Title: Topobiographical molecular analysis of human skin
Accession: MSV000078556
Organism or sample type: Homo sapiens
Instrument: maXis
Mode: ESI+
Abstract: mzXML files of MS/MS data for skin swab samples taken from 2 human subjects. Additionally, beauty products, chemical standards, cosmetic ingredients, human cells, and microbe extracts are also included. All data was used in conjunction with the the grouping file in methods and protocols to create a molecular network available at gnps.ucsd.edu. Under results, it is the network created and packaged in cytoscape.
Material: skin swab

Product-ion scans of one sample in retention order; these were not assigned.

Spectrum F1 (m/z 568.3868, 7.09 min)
[565.9107,100%];[565.4122,84%];[568.3884,63%];[566.4147,29%];[557.3970,25%];[559.3722,21%];[559.8729,21%];[556.8967,17%];[293.2111,12%];[133.0835,10%]

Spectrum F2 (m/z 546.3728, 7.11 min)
[543.3942,100%];[543.8992,91%];[544.3955,85%];[546.3802,59%];[534.8837,45%];[537.3640,36%];[535.3785,34%];[337.1054,34%];[525.3770,23%];[535.8875,19%]

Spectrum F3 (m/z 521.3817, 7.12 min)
[521.3844,100%];[512.8713,42%];[513.3707,34%];[513.8716,21%];[515.3492,12%];[133.0858,10%];[417.2370,6%];[515.8494,6%];[490.8624,6%];[414.7657,5%]

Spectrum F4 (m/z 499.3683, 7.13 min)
[499.3709,100%];[490.8591,66%];[491.3568,26%];[493.3383,21%];[493.8331,17%];[491.8566,12%];[261.1053,10%];[494.3301,9%];[133.0859,7%];[177.1112,7%]

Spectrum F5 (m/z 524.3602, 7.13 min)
[521.3833,100%];[521.8854,77%];[524.3643,61%];[512.8690,56%];[515.3470,42%];[522.3910,42%];[513.3705,37%];[515.8488,19%];[177.1138,16%];[521.3121,15%]

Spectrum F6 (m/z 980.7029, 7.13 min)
[980.7097,100%];[133.0829,6%];[113.0602,5%];[977.6293,5%];[643.3737,5%];[963.6747,5%];[531.2717,5%];[395.0070,5%];[131.0683,5%];[513.3565,5%]

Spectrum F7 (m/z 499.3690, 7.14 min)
[499.3725,100%];[490.8565,71%];[491.3599,62%];[493.3340,25%];[491.8637,12%];[493.8381,9%];[133.0853,9%];[492.3577,8%];[261.1067,7%];[395.2177,7%]

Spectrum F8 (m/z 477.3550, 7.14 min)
[477.3576,100%];[468.8435,93%];[469.3448,47%];[471.3180,37%];[133.0874,15%];[469.8440,14%];[471.8268,11%];[460.3329,11%];[441.3136,11%];[362.7258,10%]

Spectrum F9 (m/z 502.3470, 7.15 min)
[499.3703,100%];[490.8618,78%];[502.3487,63%];[491.3589,46%];[483.3864,43%];[499.8691,42%];[500.3683,37%];[493.8304,32%];[491.8599,31%];[494.3284,26%]

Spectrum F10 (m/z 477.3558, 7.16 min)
[468.8454,100%];[477.3584,81%];[469.3456,51%];[471.3229,29%];[471.8239,23%];[133.0860,13%];[472.3230,12%];[362.2198,12%];[469.8449,12%];[470.3503,11%]

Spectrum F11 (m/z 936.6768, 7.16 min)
[936.6870,100%];[933.5944,8%];[919.6404,6%];[934.5268,6%];[133.0811,6%];[920.6794,5%];[842.2286,5%];[157.1264,4%];[465.3315,4%];[921.6743,4%]

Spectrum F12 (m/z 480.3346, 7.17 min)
[468.8443,100%];[471.3195,71%];[480.3376,63%];[469.3457,61%];[477.3583,61%];[471.8222,42%];[477.8583,41%];[469.8504,39%];[470.3424,31%];[133.0839,20%]

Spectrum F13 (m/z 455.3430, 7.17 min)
[446.8317,100%];[447.3310,75%];[455.3468,65%];[449.3080,58%];[449.8109,18%];[351.1977,14%];[340.2085,14%];[438.3170,13%];[448.3278,12%];[447.8360,11%]

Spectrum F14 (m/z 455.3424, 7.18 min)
[446.8304,100%];[447.3341,54%];[455.3455,45%];[449.3098,44%];[449.8057,29%];[447.8329,22%];[351.1989,19%];[340.2091,12%];[141.1127,12%];[453.3268,12%]

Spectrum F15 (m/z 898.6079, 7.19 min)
[898.6182,100%];[894.6453,27%];[178.1255,19%];[171.1191,19%];[261.1893,19%];[895.6687,19%];[320.0318,18%];[669.0455,18%];[130.0759,17%];[197.2255,17%]

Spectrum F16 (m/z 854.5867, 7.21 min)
[854.5869,100%];[147.1134,19%];[850.6447,19%];[254.0066,14%];[337.1180,14%];[851.6360,12%];[209.1350,12%];[319.1502,12%];[543.3034,12%];[307.2582,12%]

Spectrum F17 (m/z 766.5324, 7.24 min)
[766.5363,100%];[762.5815,19%];[763.5917,10%];[763.5106,8%];[465.2929,7%];[449.3031,7%];[105.0698,7%];[147.1183,7%];[745.5415,7%];[513.8606,7%]

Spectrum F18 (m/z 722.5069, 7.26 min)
[722.5098,100%];[718.5613,12%];[719.4335,10%];[719.5632,6%];[127.0749,5%];[365.1341,5%];[267.1315,4%];[718.6255,4%];[184.0728,4%];[307.1363,4%]

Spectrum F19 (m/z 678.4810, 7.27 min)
[365.1350,100%];[678.4847,96%];[337.1032,44%];[366.1404,19%];[675.5368,11%];[338.1048,11%];[658.5228,7%];[674.5343,6%];[675.4741,6%];[675.4106,5%]

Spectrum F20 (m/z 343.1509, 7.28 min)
[163.0744,100%];[105.0327,63%];[164.0784,23%];[106.0357,14%];[311.1774,8%];[183.1758,7%];[272.1493,7%];[211.1670,7%];[283.2978,6%];[125.1326,6%]

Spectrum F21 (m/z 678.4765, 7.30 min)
[365.1340,100%];[337.1019,46%];[366.1379,25%];[338.1039,17%];[678.4855,11%];[333.1705,6%];[367.1444,6%];[659.4531,5%];[675.5206,5%];[676.4875,5%]

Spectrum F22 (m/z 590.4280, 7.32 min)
[590.4285,100%];[211.0951,6%];[233.0761,6%];[365.1321,6%];[587.4588,5%];[588.4935,5%];[133.1016,4%];[261.1119,4%];[383.2217,4%];[411.3601,4%]

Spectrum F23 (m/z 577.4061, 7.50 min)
[577.4094,100%];[365.1354,96%];[337.1048,95%];[309.2795,64%];[261.1079,43%];[496.4189,40%];[338.1059,38%];[568.8947,24%];[501.3752,21%];[569.3861,19%]

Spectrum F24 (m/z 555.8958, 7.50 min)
[309.2766,100%];[555.8987,43%];[546.8879,33%];[310.2778,28%];[549.3662,25%];[550.3704,15%];[261.1192,13%];[337.0956,12%];[548.3952,12%];[553.3719,12%]

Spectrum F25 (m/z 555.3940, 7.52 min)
[555.3954,100%];[309.2749,50%];[546.8760,34%];[310.2765,20%];[327.2026,17%];[479.3896,16%];[283.1529,15%];[549.3589,15%];[133.1017,14%];[227.1639,14%]

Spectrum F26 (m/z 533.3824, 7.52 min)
[533.3813,100%];[309.2788,65%];[310.2777,43%];[524.8712,32%];[525.3696,25%];[531.3633,20%];[525.8703,20%];[133.0863,17%];[217.0813,15%];[261.1090,13%]

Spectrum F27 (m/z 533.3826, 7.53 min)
[309.2798,100%];[533.3819,70%];[531.3630,40%];[524.8760,39%];[525.3702,18%];[525.8710,13%];[527.3507,12%];[311.2822,12%];[109.0979,11%];[481.2609,11%]

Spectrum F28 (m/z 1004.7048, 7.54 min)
[1004.7028,100%];[309.2776,81%];[310.2792,23%];[155.0864,9%];[133.0994,9%];[315.8169,8%];[987.6977,8%];[459.2914,8%];[364.0814,8%];[366.7036,8%]

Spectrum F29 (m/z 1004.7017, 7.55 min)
[1004.7081,100%];[309.2780,43%];[133.0863,13%];[441.3658,8%];[310.2864,7%];[1002.5950,7%];[235.2015,7%];[353.3091,6%];[175.1476,6%];[233.0720,6%]

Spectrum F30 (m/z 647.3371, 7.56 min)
[337.1035,100%];[647.3442,93%];[527.3909,24%];[142.9405,15%];[213.1158,13%];[528.4003,11%];[315.1262,10%];[129.0729,10%];[484.3539,9%];[319.2036,9%]

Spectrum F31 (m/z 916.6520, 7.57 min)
[916.6618,100%];[309.2772,84%];[310.2796,30%];[789.9927,12%];[899.6228,9%];[627.4016,9%];[162.0919,8%];[438.3592,8%];[543.9509,7%];[167.0833,7%]

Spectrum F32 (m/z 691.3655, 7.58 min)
[691.3656,100%];[571.4155,39%];[572.4143,25%];[189.1623,11%];[265.0941,10%];[195.0551,10%];[365.1332,9%];[689.4724,9%];[611.4048,8%];[233.1417,7%]

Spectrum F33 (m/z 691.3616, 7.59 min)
[691.3651,100%];[571.4225,22%];[572.4160,13%];[689.4854,13%];[337.1041,11%];[239.0893,9%];[377.2306,8%];[102.0692,8%];[255.1642,8%];[133.0872,7%]

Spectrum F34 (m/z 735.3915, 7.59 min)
[735.3896,100%];[615.4401,27%];[616.4454,22%];[733.4922,20%];[634.4604,19%];[143.1067,11%];[635.4543,11%];[418.2442,10%];[703.4045,9%];[141.1161,9%]

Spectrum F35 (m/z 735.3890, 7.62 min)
[735.3914,100%];[615.4392,28%];[616.4390,14%];[483.3519,11%];[217.1631,10%];[352.2220,10%];[231.1332,10%];[142.9379,9%];[223.0948,9%];[380.2269,9%]

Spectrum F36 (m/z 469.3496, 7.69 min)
[469.3506,100%];[449.3803,17%];[213.1101,12%];[157.0879,9%];[448.3559,8%];[175.0984,6%];[95.0343,6%];[450.3776,6%];[467.3881,6%];[467.7320,6%]

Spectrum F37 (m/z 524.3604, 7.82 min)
[524.3641,100%];[521.3435,68%];[522.3486,59%];[521.2134,15%];[479.3798,13%];[257.2416,13%];[151.0678,11%];[522.5893,11%];[133.0833,8%];[287.1724,8%]

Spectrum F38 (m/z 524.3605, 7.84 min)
[524.3622,100%];[521.3419,25%];[522.3495,8%];[245.1402,6%];[107.0537,4%];[119.0435,3%];[188.1000,3%];[191.1057,3%];[107.0825,3%];[150.9920,3%]

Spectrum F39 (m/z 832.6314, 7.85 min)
[832.6348,100%];[815.6238,11%];[829.6557,5%];[133.0843,5%];[816.6145,5%];[117.0884,4%];[108.0805,4%];[681.4697,4%];[473.3850,4%];[523.3612,4%]

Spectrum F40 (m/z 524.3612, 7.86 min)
[524.3634,100%];[339.2819,61%];[227.1206,36%];[509.3831,32%];[125.1323,24%];[510.3848,24%];[431.2116,23%];[521.4227,23%];[123.0770,22%];[133.0854,22%]

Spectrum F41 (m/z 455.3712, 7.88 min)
[455.3696,100%];[239.2306,17%];[125.0951,11%];[221.2271,11%];[361.3255,10%];[434.3222,8%];[309.1741,8%];[128.0650,7%];[269.0062,7%];[237.2209,7%]

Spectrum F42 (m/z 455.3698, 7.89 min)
[455.3705,100%];[239.2352,17%];[199.1317,12%];[313.2759,12%];[125.0944,9%];[361.3279,9%];[421.3240,8%];[439.3502,7%];[173.1468,6%];[163.1526,6%]

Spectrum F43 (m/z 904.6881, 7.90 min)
[904.6947,100%];[231.1932,13%];[173.1544,8%];[449.3203,8%];[636.4373,6%];[901.5696,6%];[232.1985,5%];[495.3601,5%];[174.1517,5%];[285.1846,5%]

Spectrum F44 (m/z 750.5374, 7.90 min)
[750.5404,100%];[747.5928,12%];[746.5862,11%];[337.1028,10%];[747.5171,9%];[729.5511,9%];[208.1184,7%];[735.5436,7%];[123.0793,7%];[177.1105,6%]

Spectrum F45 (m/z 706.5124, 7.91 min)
[706.5145,100%];[365.1350,66%];[366.1389,11%];[702.5682,7%];[686.5394,6%];[703.5606,5%];[367.1393,4%];[704.5547,4%];[261.1133,4%];[337.1078,4%]

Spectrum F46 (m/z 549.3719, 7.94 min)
[549.3761,100%];[337.0999,12%];[547.3553,11%];[547.4050,9%];[450.3791,8%];[171.1191,7%];[229.1279,7%];[383.3274,7%];[163.1099,7%];[133.1041,7%]

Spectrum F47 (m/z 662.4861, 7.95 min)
[662.4861,100%];[660.4739,10%];[161.1037,7%];[658.5368,6%];[625.4359,6%];[660.4351,6%];[186.1272,5%];[580.4335,5%];[659.5370,5%];[153.1003,5%]

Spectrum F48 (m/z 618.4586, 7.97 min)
[618.4620,100%];[615.5175,6%];[615.4236,5%];[149.1337,5%];[598.4841,4%];[599.4880,4%];[616.5171,4%];[565.4339,3%];[327.1698,3%];[397.7652,3%]

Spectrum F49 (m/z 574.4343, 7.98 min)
[574.4357,100%];[554.4641,4%];[337.1004,3%];[572.4838,3%];[151.0848,2%];[313.2857,2%];[572.3500,2%];[106.0359,2%];[536.4062,2%];[537.4658,2%]

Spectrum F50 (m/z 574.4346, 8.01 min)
[574.4358,100%];[337.1038,37%];[365.1357,25%];[338.1039,24%];[572.4861,20%];[113.0579,16%];[227.1518,16%];[226.1252,14%];[278.1710,14%];[240.1698,14%]

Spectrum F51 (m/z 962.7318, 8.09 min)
[962.7381,100%];[173.1553,14%];[175.1318,10%];[163.0767,7%];[191.1720,7%];[195.0509,7%];[945.7397,6%];[960.6338,6%];[289.2516,6%];[525.3945,6%]

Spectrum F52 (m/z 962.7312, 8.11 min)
[962.7340,100%];[173.1544,11%];[289.2375,6%];[231.1984,5%];[505.3433,4%];[405.3171,4%];[347.2657,3%];[624.3439,3%];[945.7030,3%];[258.1441,3%]

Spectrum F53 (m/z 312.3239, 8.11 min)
[312.3244,100%];[149.0601,14%];[105.0299,12%];[93.0695,5%];[229.0734,4%];[277.1802,4%];[235.1676,4%];[265.0653,4%];[257.2486,4%];[310.3146,4%]

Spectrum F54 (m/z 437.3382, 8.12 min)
[437.3405,100%];[146.1023,14%];[95.0866,14%];[420.3719,12%];[265.2628,11%];[328.2783,10%];[109.0957,9%];[273.1830,9%];[163.1541,8%];[177.1582,8%]

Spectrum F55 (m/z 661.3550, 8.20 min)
[661.3560,100%];[313.2723,27%];[507.4024,21%];[659.4943,21%];[439.3848,14%];[541.4056,14%];[508.4131,11%];[173.1091,11%];[659.4633,11%];[625.4213,10%]

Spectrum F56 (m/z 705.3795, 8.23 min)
[365.1338,100%];[705.3794,85%];[366.1394,17%];[585.4354,15%];[163.0718,10%];[586.4348,9%];[703.4842,9%];[604.4523,8%];[702.4458,8%];[587.4233,7%]

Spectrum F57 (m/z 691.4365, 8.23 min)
[691.4385,100%];[227.1233,8%];[689.4573,8%];[209.0798,8%];[415.2255,7%];[671.4725,7%];[125.0942,6%];[483.3672,6%];[398.2371,5%];[688.4819,5%]

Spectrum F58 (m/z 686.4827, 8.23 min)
[413.2149,100%];[227.1255,43%];[603.4407,35%];[669.4552,26%];[604.4442,23%];[651.4450,21%];[686.4815,18%];[653.4587,16%];[123.0780,15%];[652.4470,14%]

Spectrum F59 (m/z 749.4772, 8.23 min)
[749.4828,100%];[629.4574,77%];[173.1518,62%];[648.4686,49%];[630.4650,40%];[105.0689,39%];[649.4738,35%];[747.5311,34%];[746.5127,29%];[747.4711,27%]

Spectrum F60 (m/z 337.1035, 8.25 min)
[337.1028,100%];[335.2191,8%];[335.3146,5%];[319.2863,4%];[264.1662,4%];[264.9002,4%];[133.1038,4%];[335.1791,4%];[298.3114,3%]

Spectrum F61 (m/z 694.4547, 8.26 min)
[694.4595,100%];[227.1285,9%];[691.4782,7%];[692.4272,7%];[361.2387,6%];[485.3733,5%];[351.2236,5%];[655.4731,5%];[147.0772,5%];[193.1174,4%]

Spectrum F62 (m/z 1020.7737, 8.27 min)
[1020.7816,100%];[289.2422,16%];[1017.7117,14%];[249.1314,12%];[539.4219,11%];[231.1901,10%];[1017.6287,10%];[161.0910,8%];[332.2419,8%];[366.1324,8%]

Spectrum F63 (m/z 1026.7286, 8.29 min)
[1026.7344,100%];[1022.7832,28%];[1023.7781,15%];[411.2887,10%];[223.1455,9%];[121.0651,9%];[159.1365,8%];[648.8004,8%];[116.1138,8%];[161.0962,8%]

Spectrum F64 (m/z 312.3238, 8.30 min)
[312.3250,100%];[149.0583,11%];[105.0300,3%];[276.1719,3%];[279.1767,2%];[279.2298,2%];[188.0729,2%];[294.2263,2%];[173.0332,2%];[275.2805,2%]

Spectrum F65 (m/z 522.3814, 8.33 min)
[510.8847,100%];[173.1515,72%];[513.3637,68%];[511.3947,56%];[513.8684,48%];[519.9073,43%];[522.3848,34%];[269.7190,28%];[511.8922,26%];[212.1329,19%]

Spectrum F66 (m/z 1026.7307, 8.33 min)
[1026.7344,100%];[1022.7799,15%];[1021.7564,14%];[173.1527,12%];[1023.7758,12%];[227.1817,11%];[181.1042,11%];[1024.6729,8%];[127.0748,7%];[729.4580,6%]

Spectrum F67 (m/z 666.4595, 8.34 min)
[666.4608,100%];[664.4731,33%];[599.4339,17%];[663.4830,16%];[141.1113,16%];[366.1314,13%];[227.2016,12%];[393.2265,11%];[600.4311,10%];[123.0794,9%]

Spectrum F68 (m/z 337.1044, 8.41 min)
[337.1030,100%];[321.3148,8%];[303.3020,4%];[335.2154,4%];[240.2807,3%];[111.1194,3%];[151.0972,3%];[179.0686,3%];[149.1363,3%];[151.0629,3%]

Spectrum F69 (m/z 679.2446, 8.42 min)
[365.1360,100%];[337.1046,58%];[366.1398,26%];[338.1019,9%];[677.4456,8%];[676.4847,6%];[677.5289,6%];[127.1107,6%];[328.2894,5%];[371.0373,5%]

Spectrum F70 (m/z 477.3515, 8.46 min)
[477.3542,100%];[189.0887,7%];[463.3544,7%];[97.0568,7%];[123.0773,7%];[258.1268,7%];[122.1044,7%];[154.0910,7%];[423.3512,6%];[167.1786,6%]

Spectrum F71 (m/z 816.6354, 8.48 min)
[816.6397,100%];[799.6151,23%];[477.3535,21%];[430.2430,12%];[813.5375,12%];[149.1008,10%];[265.1758,10%];[429.2827,10%];[286.9402,10%];[642.4644,10%]

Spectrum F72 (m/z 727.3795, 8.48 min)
[337.1025,100%];[338.1102,17%];[725.5495,14%];[293.1975,10%];[355.2475,10%];[115.1136,9%];[163.0757,8%];[335.2242,8%];[139.0712,8%];[191.1446,8%]

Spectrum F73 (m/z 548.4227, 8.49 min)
[548.4248,100%];[539.9127,86%];[540.4110,59%];[540.9130,29%];[542.3851,27%];[173.1515,18%];[542.8925,17%];[327.7551,13%];[337.0996,13%];[298.7396,12%]

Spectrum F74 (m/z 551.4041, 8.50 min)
[548.9285,100%];[551.4047,100%];[539.9107,81%];[540.4157,66%];[548.4246,63%];[173.1514,61%];[542.3906,51%];[549.4288,46%];[295.2255,37%];[115.1127,29%]

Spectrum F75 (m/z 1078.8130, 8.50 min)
[1078.8179,100%];[347.2707,4%];[173.1563,4%];[115.1104,4%];[233.1751,3%];[117.0921,3%];[232.1987,3%];[1061.7908,3%];[1075.6793,3%];[289.2335,3%]

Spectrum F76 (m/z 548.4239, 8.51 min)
[548.4255,100%];[539.9113,89%];[540.4165,59%];[542.8909,36%];[173.1526,36%];[540.9134,34%];[301.2139,25%];[337.1019,22%];[542.3874,21%];[543.4027,18%]

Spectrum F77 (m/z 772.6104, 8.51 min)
[772.6103,100%];[755.5850,18%];[117.0886,14%];[347.2401,13%];[409.3555,10%];[614.5306,10%];[756.5859,10%];[365.1385,9%];[286.2332,9%];[339.2144,9%]

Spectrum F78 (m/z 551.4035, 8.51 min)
[551.4056,100%];[540.4120,61%];[548.4196,39%];[540.9174,33%];[548.9273,32%];[115.1103,29%];[173.1528,26%];[542.8882,24%];[539.9157,21%];[549.4294,19%]

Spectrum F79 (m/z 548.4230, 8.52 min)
[548.4250,100%];[539.9142,97%];[540.4128,61%];[173.1530,34%];[540.9149,28%];[542.3909,18%];[115.1108,15%];[269.7175,13%];[542.8915,12%];[295.2247,12%]

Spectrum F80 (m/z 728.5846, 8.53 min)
[728.5865,100%];[711.5576,22%];[712.5695,13%];[453.2490,11%];[249.1110,8%];[119.0849,8%];[726.5107,8%];[227.1262,7%];[136.1188,7%];[337.1041,7%]

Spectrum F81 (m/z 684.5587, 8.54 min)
[684.5625,100%];[667.5330,31%];[668.5356,22%];[385.3715,10%];[682.4816,9%];[177.1100,9%];[579.4810,8%];[133.0871,7%];[337.1110,7%];[365.1320,6%]

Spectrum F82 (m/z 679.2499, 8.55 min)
[365.1331,100%];[337.1046,61%];[366.1381,16%];[338.1053,12%];[339.1012,7%];[677.4886,7%];[676.4448,5%];[189.1625,5%];[676.5231,5%];[676.6204,5%]

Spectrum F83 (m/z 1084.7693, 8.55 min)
[1084.7782,100%];[1081.7616,24%];[1079.8248,14%];[1080.8079,14%];[173.1511,12%];[1081.8159,11%];[1082.7919,8%];[1080.8284,8%];[1082.7062,7%];[209.1927,7%]

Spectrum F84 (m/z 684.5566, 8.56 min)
[684.5645,100%];[667.5344,29%];[383.2016,14%];[177.1116,12%];[245.1367,10%];[668.5356,10%];[366.1396,9%];[401.2152,9%];[341.3373,8%];[121.1001,8%]

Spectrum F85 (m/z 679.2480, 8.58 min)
[365.1346,100%];[337.1020,66%];[366.1368,23%];[338.1074,15%];[677.4561,11%];[339.1125,7%];[367.1379,7%];[137.1017,6%];[163.0679,5%];[272.1885,5%]

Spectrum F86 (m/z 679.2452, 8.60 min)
[365.1342,100%];[337.1027,45%];[366.1384,23%];[338.1074,16%];[337.1564,6%];[676.4854,5%];[677.4687,5%];[343.2325,5%];[663.6367,4%];[109.0660,4%]

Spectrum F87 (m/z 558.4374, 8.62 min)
[558.4396,100%];[556.4522,37%];[538.4666,31%];[555.4150,23%];[556.5263,23%];[287.0179,22%];[422.3416,19%];[127.0773,17%];[243.1775,17%];[459.4027,17%]

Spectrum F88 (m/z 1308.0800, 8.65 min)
[451.3540,100%];[880.7260,65%];[879.7191,60%];[469.3641,46%];[452.3586,38%];[470.3630,30%];[881.7222,22%];[453.3494,7%];[533.3613,7%];[117.0687,6%]

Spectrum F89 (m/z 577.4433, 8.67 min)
[577.4452,100%];[568.9307,41%];[569.4394,34%];[337.1042,28%];[173.1528,20%];[569.9304,15%];[365.1340,14%];[571.4136,11%];[572.4186,9%];[574.4084,8%]

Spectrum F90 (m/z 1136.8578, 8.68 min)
[1136.8601,100%];[337.1184,8%];[175.1477,7%];[1119.8153,7%];[352.1368,7%];[418.3712,7%];[147.1112,7%];[160.1037,6%];[347.2635,6%];[414.3672,6%]

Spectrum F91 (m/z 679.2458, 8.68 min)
[365.1357,100%];[337.1046,82%];[366.1400,29%];[677.4655,25%];[338.1076,12%];[283.2612,10%];[676.4498,6%];[367.1386,6%];[340.3513,6%];[168.1131,5%]

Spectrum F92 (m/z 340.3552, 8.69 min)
[340.3569,100%];[338.1074,12%];[163.0750,8%];[105.0321,4%];[296.0644,2%];[196.9857,2%];[123.1193,1%];[125.0972,1%];[280.0714,1%];[336.2810,1%]

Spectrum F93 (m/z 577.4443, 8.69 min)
[577.4467,100%];[568.9361,59%];[569.4361,32%];[571.4115,12%];[569.9321,10%];[337.1032,9%];[117.0916,9%];[231.1923,8%];[365.1353,8%];[115.1107,7%]

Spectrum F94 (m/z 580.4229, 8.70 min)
[580.4265,100%];[577.9489,87%];[577.4473,59%];[578.4492,52%];[173.1536,41%];[569.4351,35%];[115.1102,23%];[569.9370,22%];[568.9369,18%];[571.4080,18%]

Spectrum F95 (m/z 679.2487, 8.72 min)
[365.1359,100%];[337.1010,49%];[366.1383,22%];[338.1037,12%];[677.4483,7%];[163.0757,5%];[367.1397,4%];[339.1003,4%];[283.2573,4%];[284.2594,3%]

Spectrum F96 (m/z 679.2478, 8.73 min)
[365.1342,100%];[337.1024,52%];[366.1378,30%];[338.1081,17%];[367.1399,7%];[677.4633,5%];[339.1163,4%];[283.2629,4%];[413.3742,4%];[657.2340,3%]

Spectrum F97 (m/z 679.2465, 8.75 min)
[365.1346,100%];[337.1037,51%];[366.1393,24%];[338.1092,8%];[367.1379,8%];[283.2633,4%];[339.1114,3%];[677.4603,3%]

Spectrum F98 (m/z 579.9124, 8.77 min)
[577.9504,100%];[577.4453,87%];[568.9331,48%];[560.4994,44%];[569.4348,42%];[571.4084,36%];[561.5027,32%];[173.1538,31%];[571.9041,27%];[267.1593,26%]

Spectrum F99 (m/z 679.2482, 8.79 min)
[365.1355,100%];[337.1041,45%];[366.1400,22%];[338.1049,12%];[261.1089,7%];[283.2625,5%];[339.1089,4%];[367.1437,4%];[199.1681,4%];[365.7602,3%]

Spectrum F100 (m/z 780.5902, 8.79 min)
[365.1335,100%];[780.5873,60%];[337.1023,35%];[366.1337,15%];[283.2645,13%];[778.6754,12%];[173.1498,12%];[117.0878,10%];[284.2629,10%];[777.5181,8%]

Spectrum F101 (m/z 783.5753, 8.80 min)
[365.1344,100%];[780.5923,51%];[781.0961,48%];[783.5760,47%];[781.5956,31%];[366.1388,20%];[337.1043,18%];[367.1469,14%];[173.1563,13%];[175.1309,11%]

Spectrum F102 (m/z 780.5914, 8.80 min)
[365.1344,100%];[780.5898,72%];[337.1047,37%];[366.1361,27%];[283.2625,18%];[778.6695,17%];[778.5479,15%];[115.1093,15%];[778.6281,14%];[116.0840,12%]

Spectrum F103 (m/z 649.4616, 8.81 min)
[337.1036,100%];[649.4653,22%];[338.1095,19%];[411.3590,13%];[647.4437,8%];[429.3674,8%];[599.4592,7%];[365.1454,5%];[98.1075,5%];[109.0988,5%]

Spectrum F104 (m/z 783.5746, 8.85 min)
[365.1357,100%];[783.5753,39%];[781.0916,33%];[780.5928,29%];[781.5922,23%];[366.1390,18%];[337.0983,16%];[173.1522,16%];[260.2395,11%];[588.5405,11%]

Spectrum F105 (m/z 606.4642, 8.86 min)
[606.4679,100%];[365.1345,36%];[598.4532,34%];[597.9511,24%];[173.1505,22%];[366.1376,17%];[598.9544,15%];[600.4365,14%];[115.1118,13%];[117.0896,12%]

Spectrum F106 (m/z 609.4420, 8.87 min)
[423.3598,100%];[609.4508,61%];[606.9698,50%];[606.4669,44%];[424.3643,32%];[607.4705,27%];[597.9508,18%];[598.4535,18%];[598.9652,12%];[600.4292,11%]

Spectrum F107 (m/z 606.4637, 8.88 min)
[606.4682,100%];[597.9508,25%];[598.4550,16%];[365.1342,14%];[598.9517,8%];[173.1518,8%];[600.9286,7%];[269.7135,7%];[115.1097,6%];[423.3613,6%]

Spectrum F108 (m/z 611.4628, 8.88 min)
[423.3620,100%];[424.3632,37%];[115.1111,24%];[608.9417,23%];[173.1510,22%];[214.1552,18%];[295.2260,18%];[267.1562,18%];[609.4419,14%];[243.1721,13%]

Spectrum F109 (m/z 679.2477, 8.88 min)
[365.1342,100%];[337.1029,48%];[366.1400,27%];[663.4537,19%];[439.2016,14%];[383.1368,11%];[261.1093,11%];[664.4570,10%];[338.1091,9%];[384.1437,8%]

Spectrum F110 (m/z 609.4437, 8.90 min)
[609.4473,100%];[606.9705,76%];[606.4677,64%];[607.4704,48%];[598.4544,24%];[597.9532,24%];[173.1534,18%];[598.9580,15%];[600.4297,11%];[600.9322,11%]

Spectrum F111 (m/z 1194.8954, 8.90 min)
[1194.9047,100%];[173.1513,15%];[115.1134,10%];[117.0863,8%];[204.9895,6%];[229.1937,6%];[174.1646,6%];[547.3977,6%];[240.1788,5%];[799.4480,5%]

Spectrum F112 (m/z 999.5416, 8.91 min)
[337.1039,100%];[338.1046,16%];[685.4290,10%];[339.1091,6%];[745.4574,6%];[997.6981,6%];[440.2113,5%];[289.1373,4%];[686.4337,4%];[317.1586,4%]

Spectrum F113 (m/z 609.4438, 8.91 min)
[606.4687,100%];[609.4457,98%];[606.9695,88%];[607.4700,45%];[597.9514,29%];[598.4529,22%];[173.1514,17%];[115.1113,12%];[600.4246,12%];[231.1925,10%]

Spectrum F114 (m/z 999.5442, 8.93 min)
[337.1027,100%];[338.1058,24%];[685.4379,16%];[686.4328,11%];[339.1136,6%];[687.4373,5%];[999.5427,5%];[365.1301,5%];[289.1429,4%];[664.4564,4%]

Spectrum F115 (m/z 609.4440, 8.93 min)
[609.4473,100%];[606.4678,82%];[606.9690,71%];[607.4705,44%];[173.1523,22%];[597.9543,22%];[598.4549,19%];[598.9534,14%];[117.0899,13%];[231.1935,11%]

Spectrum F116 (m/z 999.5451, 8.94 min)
[337.1033,100%];[338.1088,22%];[686.4329,16%];[685.4374,14%];[339.1078,6%];[664.4601,5%];[365.1306,4%];[687.4304,4%];[999.5490,4%];[663.4548,3%]

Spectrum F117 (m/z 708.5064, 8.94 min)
[365.1355,100%];[366.1383,19%];[439.2022,14%];[708.5034,14%];[663.4503,12%];[383.1396,11%];[664.4521,11%];[327.0731,6%];[495.2672,6%];[440.2050,5%]

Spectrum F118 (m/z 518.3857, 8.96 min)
[518.3899,100%];[177.0889,53%];[261.1047,33%];[477.3176,33%];[377.1830,28%];[195.1345,23%];[145.1023,22%];[516.3528,22%];[105.0349,22%];[143.0809,22%]
